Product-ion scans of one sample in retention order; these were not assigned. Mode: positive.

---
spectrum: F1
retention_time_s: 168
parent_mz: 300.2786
mz: [140.1415,162.9721,180.9896,220.0979,220.9943,235.1582,240.9876,257.2429,264.2275,300.2768]
intensity: [0.03,0.06,0.03,0.04,0.03,0.03,0.05,0.03,0.04,1.00]

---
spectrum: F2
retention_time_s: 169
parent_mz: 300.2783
mz: [140.1455,162.9714,171.1237,235.1674,240.9879,257.2449,263.7337,264.2372,275.1969,300.2778]
intensity: [0.04,0.02,0.03,0.03,0.03,0.04,0.03,0.02,0.03,1.00]

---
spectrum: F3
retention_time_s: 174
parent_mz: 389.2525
mz: [126.0635,149.0621,152.0733,188.1239,206.0831,286.2003,332.1514,335.0681,387.2108,389.2503]
intensity: [0.09,0.10,0.10,0.09,0.09,0.10,0.10,0.10,0.09,1.00]

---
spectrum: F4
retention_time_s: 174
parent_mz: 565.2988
mz: [287.1368,288.1401,289.1441,299.1715,301.1530,302.1547,303.1560]
intensity: [0.54,0.12,0.04,0.04,1.00,0.19,0.03]

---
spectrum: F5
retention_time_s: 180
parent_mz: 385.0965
mz: [198.9762,200.9725,225.9836,242.0168,244.0159,309.1588,355.0972,357.1005,383.0952,385.0936]
intensity: [0.30,0.26,0.15,0.49,0.27,0.19,0.17,0.18,0.79,1.00]

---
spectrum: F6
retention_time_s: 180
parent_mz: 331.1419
mz: [171.1132,185.0977,193.0888,199.1171,201.0709,251.0923,252.0615,273.0976,329.1728,331.1425]
intensity: [0.06,0.07,0.06,0.06,0.06,0.06,0.06,0.06,0.22,1.00]

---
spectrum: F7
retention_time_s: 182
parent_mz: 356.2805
mz: [119.0900,122.0954,190.1229,191.1521,207.1488,217.0946,233.1273,334.1175,354.2265,356.2783]
intensity: [0.08,0.22,0.13,0.08,0.10,0.08,0.21,0.08,0.09,1.00]

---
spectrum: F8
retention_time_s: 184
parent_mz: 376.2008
mz: [157.1284,186.1141,276.2075,296.2355,301.1370,318.1826,373.2048,374.1947,374.2292,376.1992]
intensity: [0.04,0.04,0.04,0.04,0.04,0.06,0.05,0.04,0.05,1.00]

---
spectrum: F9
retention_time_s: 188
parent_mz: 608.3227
mz: [150.0891,255.1093,372.6593,376.1952,377.1959,517.7411,518.2499,582.3268,600.3120,608.3198]
intensity: [0.09,0.06,0.07,0.15,0.09,0.11,0.06,0.06,0.07,1.00]

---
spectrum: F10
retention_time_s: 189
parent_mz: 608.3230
mz: [255.1082,376.1962,511.6601,517.7453,593.8008,600.8226,604.2698,605.2868,605.7433,608.3156]
intensity: [0.18,0.18,0.14,0.20,0.27,0.18,0.15,0.15,0.14,1.00]

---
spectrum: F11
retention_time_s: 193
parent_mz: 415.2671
mz: [118.0042,147.0107,183.0722,201.0821,219.0912,276.0884,384.6595,404.1498,404.6542,415.2642]
intensity: [0.11,0.11,0.17,0.11,0.16,0.11,0.13,0.12,0.24,1.00]

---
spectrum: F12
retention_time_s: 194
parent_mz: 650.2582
mz: [189.1266,227.9981,230.0048,436.1173,448.6586,556.7042,557.6942,558.2019,624.8046,650.2543]
intensity: [0.16,0.19,0.21,0.15,0.16,0.20,0.24,0.58,0.17,1.00]

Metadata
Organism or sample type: Cyanobacteria
Instrument: maXis
Preparation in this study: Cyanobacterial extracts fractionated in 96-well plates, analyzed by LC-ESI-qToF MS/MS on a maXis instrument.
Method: LC-ESI-qToF MS/MS, maXis
Study: Cyanobacteria
